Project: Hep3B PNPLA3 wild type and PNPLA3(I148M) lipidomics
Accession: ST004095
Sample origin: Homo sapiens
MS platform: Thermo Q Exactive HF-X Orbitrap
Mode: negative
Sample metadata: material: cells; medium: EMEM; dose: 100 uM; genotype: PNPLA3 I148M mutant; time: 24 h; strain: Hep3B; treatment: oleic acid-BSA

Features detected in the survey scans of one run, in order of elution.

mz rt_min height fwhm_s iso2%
1772.1019 11.37 3.2e5 3 -
1480.0374 11.39 3.0e5 12 -
311.1688 11.39 2.9e5 11 -
1552.0450 11.39 2.8e5 8 -
325.1843 11.39 2.2e5 26 -
850.5597 11.39 2.0e5 38 -
727.6475 11.39 1.9e5 26 -
848.5447 11.40 3.3e5 11 -
473.2825 11.40 1.9e5 17 -
1299.7794 11.40 1.6e5 7 -
1556.0724 11.40 1.5e5 4 -
774.5812 11.40 1.2e5 10 -
1534.0996 11.42 1.3e5 7 -
872.5553 11.43 1.6e5 13 -
920.5630 11.43 1.4e5 14 -
582.5110 11.43 1.4e5 6 -
1574.1135 11.43 1.3e5 4 -
425.4001 11.45 1.5e5 65 -
1544.0896 11.45 1.5e5 11 -
932.5185 11.45 1.3e5 15 -
858.5277 11.46 2.6e5 7 -
815.5067 11.46 1.7e5 8 -
958.5340 11.46 1.7e5 12 -
854.5135 11.46 1.5e5 14 -
411.3844 11.46 1.3e5 61 -
1570.1025 11.46 1.2e5 4 -
938.5346 11.48 9.9e4 9 -
836.5867 11.48 9.0e4 11 -
207.1443 11.48 7.9e4 10 -
844.4661 11.48 7.7e4 6 -
815.5632 11.48 7.4e4 29 -
1586.1363 11.49 2.4e5 11 86
1612.1499 11.49 1.8e5 11 53
834.5677 11.49 1.5e5 11 -
828.1421 11.49 1.1e5 12 -
775.5973 11.51 2.1e5 13 -
214.4958 11.51 1.5e5 7 -
673.4816 11.51 1.5e5 15 -
860.5838 11.51 1.1e5 16 -
1571.1063 11.51 1.0e5 9 -
207.1490 11.51 7.3e4 13 -
814.5626 11.52 1.5e5 11 -
1499.0874 11.54 1.9e5 12 -
835.5713 11.54 1.6e5 14 -
964.5513 11.54 1.4e5 19 -
701.5580 11.54 1.1e5 12 -
594.5106 11.54 1.1e5 8 -
821.6701 11.54 1.1e5 17 -
455.4106 11.54 1.0e5 12 -
715.6124 11.54 9.0e4 15 -
1592.0849 11.54 6.1e4 12 -
280.9830 11.54 4.9e4 7 -
1595.1073 11.55 8.1e4 9 -
779.8446 11.55 7.2e4 5 -
1525.1051 11.57 2.4e5 7 -
778.6374 11.57 1.3e5 42 -
878.5129 11.57 1.1e5 15 -
1557.1094 11.57 1.0e5 9 -
482.3357 11.57 9.5e4 13 -
1568.0852 11.57 8.1e4 7 -
818.5499 11.57 8.1e4 10 -
900.4982 11.57 7.3e4 4 -
944.4879 11.57 6.9e4 7 -
912.5274 11.57 5.9e4 8 -
1489.0462 11.57 5.8e4 6 -
329.2331 11.57 4.3e4 15 -
1515.0628 11.58 1.7e5 4 32
1506.0652 11.58 1.2e5 11 -
871.4858 11.58 9.7e4 9 -
1482.0534 11.59 1.8e5 8 -
740.1577 11.59 1.3e5 6 -
481.4627 11.59 1.2e5 65 -
1500.0906 11.59 1.1e5 13 -
1552.0576 11.59 9.0e4 6 -
329.0326 11.59 5.6e4 12 -
740.8928 11.61 1.5e5 8 -
734.6870 11.61 1.3e5 8 -
824.4862 11.61 1.1e5 7 -
763.5245 11.61 1.0e5 20 -
294.1793 11.61 9.6e4 18 -
232.9311 11.61 6.1e4 10 -
938.4710 11.61 5.9e4 4 -
468.4502 11.61 5.8e4 9 -
876.4998 11.63 2.3e5 9 -
870.4826 11.63 2.0e5 11 -
719.5862 11.63 8.2e4 12 -
397.3686 11.63 8.0e4 13 -
773.6411 11.63 7.4e4 4 -
831.6490 11.63 6.1e4 5 -
297.1620 11.63 5.5e4 6 -
726.5087 11.64 1.5e5 8 -
814.5012 11.64 1.2e5 8 -
702.5890 11.64 5.7e4 5 -
285.2069 11.64 5.3e4 5 -
687.5460 11.64 5.0e4 4 -
742.6313 11.65 1.0e5 16 -
312.1721 11.65 5.7e4 5 -
864.5781 11.67 3.0e5 18 -
841.5795 11.67 2.3e5 13 -
839.5563 11.68 5.5e4 6 -
